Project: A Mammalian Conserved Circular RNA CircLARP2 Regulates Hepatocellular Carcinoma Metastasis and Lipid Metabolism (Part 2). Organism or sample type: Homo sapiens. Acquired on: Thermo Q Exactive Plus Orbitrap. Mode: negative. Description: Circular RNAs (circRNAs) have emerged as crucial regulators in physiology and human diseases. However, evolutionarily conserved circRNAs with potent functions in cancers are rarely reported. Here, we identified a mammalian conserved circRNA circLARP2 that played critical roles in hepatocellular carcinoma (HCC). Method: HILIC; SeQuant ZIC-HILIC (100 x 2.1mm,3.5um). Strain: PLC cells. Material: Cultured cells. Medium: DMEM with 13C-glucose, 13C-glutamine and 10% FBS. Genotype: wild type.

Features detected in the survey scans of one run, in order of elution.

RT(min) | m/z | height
5.03 | 558.237 | 2.1e5
5.03 | 707.251 | 1.8e5
5.03 | 603.214 | 2.7e5
5.04 | 384.221 | 1.5e5
5.04 | 555.341 | 8.0e5
5.04 | 552.331 | 5.5e5
5.04 | 498.320 | 3.9e5
5.04 | 635.328 | 3.5e5
5.04 | 408.252 | 3.1e5
5.04 | 632.318 | 2.3e5
5.04 | 321.243 | 2.1e5
5.05 | 249.149 | 7.1e5
5.05 | 243.196 | 3.5e5
5.06 | 557.332 | 5.2e5
5.06 | 387.156 | 2.6e5
5.06 | 538.315 | 1.8e5
5.06 | 541.325 | 1.6e5
5.07 | 526.315 | 7.8e5
5.07 | 537.352 | 4.3e5
5.07 | 539.359 | 3.8e5
5.07 | 535.345 | 3.4e5
5.07 | 534.342 | 1.9e5
5.07 | 597.313 | 1.8e5
5.07 | 533.338 | 1.7e5
5.07 | 541.365 | 1.5e5
5.07 | 297.243 | 3.6e5
5.07 | 333.220 | 2.3e5
5.07 | 158.978 | 2.2e5
5.07 | 536.349 | 2.2e5
5.08 | 118.927 | 3.7e5
5.09 | 736.829 | 1.8e5
5.09 | 226.963 | 7.5e5
5.09 | 266.919 | 5.7e5
5.09 | 410.860 | 3.1e5
5.09 | 602.849 | 1.8e5
5.09 | 310.177 | 1.8e5
5.09 | 199.931 | 2.4e5
5.09 | 294.950 | 2.3e5
5.09 | 377.161 | 1.8e5
5.10 | 383.328 | 2.9e5
5.11 | 544.266 | 4.3e5
5.11 | 547.276 | 2.5e5
5.11 | 612.253 | 1.6e5
5.12 | 467.288 | 2.0e5
5.12 | 464.278 | 2.9e5
5.13 | 367.246 | 2.0e5
5.13 | 590.347 | 4.6e5
5.13 | 593.356 | 3.9e5
5.13 | 118.927 | 3.7e5
5.14 | 470.881 | 4.7e5
5.14 | 442.894 | 4.1e5
5.14 | 430.925 | 3.1e5
5.14 | 148.939 | 2.7e5
5.15 | 238.932 | 7.8e5
5.15 | 386.862 | 4.8e5
5.15 | 362.938 | 3.5e5
5.15 | 392.865 | 3.0e5
5.15 | 578.871 | 2.6e5
5.15 | 185.911 | 2.3e5
5.15 | 498.913 | 2.0e5
5.15 | 460.853 | 1.7e5
5.15 | 334.906 | 8.3e5
5.15 | 482.837 | 4.0e5
5.15 | 656.885 | 3.2e5
5.15 | 606.856 | 2.5e5
5.16 | 529.304 | 2.0e5
5.16 | 114.934 | 5.9e5
5.16 | 526.294 | 3.7e5
5.17 | 297.243 | 4.5e5
5.17 | 283.264 | 2.4e5
5.17 | 617.357 | 2.3e5
5.17 | 577.324 | 2.2e5
5.17 | 614.346 | 2.2e5
5.17 | 449.315 | 1.8e5
5.19 | 118.927 | 3.4e5
5.19 | 401.172 | 3.1e5
5.20 | 552.331 | 4.8e5
5.20 | 566.900 | 1.7e5
5.20 | 555.341 | 7.2e5
5.21 | 502.294 | 4.0e5
5.21 | 296.890 | 1.7e5
5.21 | 306.919 | 8.7e5
5.21 | 402.894 | 7.7e5
5.21 | 240.929 | 2.8e5
5.21 | 550.825 | 2.2e5
5.21 | 367.246 | 1.6e5
5.22 | 505.304 | 2.5e5
5.22 | 622.299 | 1.0e6
5.22 | 342.872 | 4.5e5
5.22 | 376.903 | 1.7e5
5.23 | 271.228 | 4.0e5
5.23 | 619.289 | 1.0e6
5.24 | 409.343 | 2.7e5
5.24 | 529.304 | 7.8e5
5.24 | 623.302 | 3.4e5
5.24 | 594.282 | 1.8e5
5.24 | 526.294 | 9.9e5
5.24 | 118.927 | 3.7e5
5.25 | 379.156 | 7.1e5
5.26 | 522.837 | 1.6e5
5.27 | 447.143 | 2.0e5
5.27 | 269.212 | 3.8e5
5.27 | 421.188 | 2.2e5
5.28 | 464.278 | 4.5e5
5.28 | 467.288 | 3.9e5
5.28 | 621.295 | 1.5e5
5.28 | 483.320 | 2.4e5
5.28 | 593.356 | 2.2e5
5.28 | 590.346 | 2.2e5
5.28 | 616.345 | 1.5e5
5.29 | 548.357 | 1.1e6
5.29 | 559.394 | 7.7e5
5.29 | 611.328 | 7.3e5
5.29 | 547.354 | 5.2e5
5.29 | 621.362 | 4.6e5
5.29 | 623.368 | 4.6e5
5.29 | 620.358 | 4.2e5
5.29 | 480.309 | 4.0e5
5.29 | 676.306 | 3.3e5
5.29 | 625.375 | 3.3e5
5.29 | 622.365 | 3.2e5
5.29 | 255.233 | 2.7e5
5.29 | 493.353 | 2.6e5
5.29 | 618.352 | 2.5e5
5.29 | 495.360 | 2.3e5
5.29 | 539.337 | 2.2e5
5.29 | 533.312 | 2.1e5
5.29 | 494.356 | 1.8e5
5.29 | 626.277 | 1.7e5
5.29 | 424.174 | 1.6e5
5.29 | 687.342 | 1.6e5
5.29 | 619.355 | 3.3e5
5.29 | 679.316 | 3.1e5
5.29 | 689.349 | 1.8e5
5.29 | 492.350 | 1.5e5
5.30 | 608.318 | 7.1e5
5.30 | 546.351 | 5.8e5
5.30 | 535.352 | 4.2e5
5.30 | 118.927 | 3.8e5
5.30 | 691.355 | 2.2e5
5.30 | 617.350 | 2.2e5
5.30 | 614.344 | 1.7e5
5.30 | 690.352 | 1.6e5
5.30 | 747.303 | 1.5e5
5.31 | 275.168 | 5.9e5
5.32 | 129.976 | 2.5e5
5.32 | 450.263 | 2.2e5
5.33 | 520.910 | 9.6e5
5.33 | 104.954 | 2.6e5
5.33 | 299.259 | 1.8e5
5.33 | 190.900 | 1.6e5
5.33 | 528.841 | 1.5e5
5.33 | 170.944 | 2.3e5
5.33 | 724.873 | 1.9e5
5.34 | 578.871 | 2.8e5
5.34 | 158.892 | 2.3e5
5.34 | 317.951 | 2.1e5
5.34 | 674.844 | 1.8e5
5.34 | 374.906 | 4.4e5
5.34 | 538.869 | 3.9e5
5.34 | 588.898 | 6.8e5
5.35 | 502.294 | 5.1e5
5.35 | 510.883 | 3.0e5
5.35 | 392.281 | 2.6e5
5.35 | 510.320 | 1.8e5
5.35 | 646.858 | 1.5e5
5.36 | 505.304 | 2.2e5
5.36 | 726.104 | 1.8e5
5.37 | 472.437 | 1.0e6
5.37 | 465.322 | 7.9e5
5.37 | 467.328 | 7.7e5
5.37 | 114.934 | 6.5e5
5.37 | 529.304 | 5.7e5
5.37 | 464.318 | 5.7e5
5.37 | 520.266 | 5.5e5
5.37 | 463.315 | 5.2e5
5.37 | 462.312 | 5.2e5
5.37 | 469.335 | 5.0e5
5.37 | 466.325 | 4.8e5
5.37 | 118.927 | 3.3e5
5.37 | 644.329 | 3.1e5
5.37 | 461.309 | 2.5e5
5.37 | 588.253 | 2.3e5
5.37 | 321.210 | 2.2e5
5.37 | 255.233 | 1.8e5
5.37 | 594.282 | 1.6e5
5.37 | 672.360 | 1.5e5
5.38 | 460.305 | 2.3e5
5.38 | 523.276 | 2.3e5
5.38 | 326.903 | 2.6e5
5.39 | 323.259 | 1.9e5
5.39 | 394.890 | 3.4e5
5.39 | 465.214 | 2.3e5
5.40 | 616.362 | 2.7e5
5.41 | 258.916 | 2.0e5
5.41 | 503.298 | 1.9e5
5.41 | 886.553 | 1.5e5
5.41 | 118.927 | 3.4e5
5.42 | 585.410 | 1.1e6
5.42 | 577.383 | 9.7e5
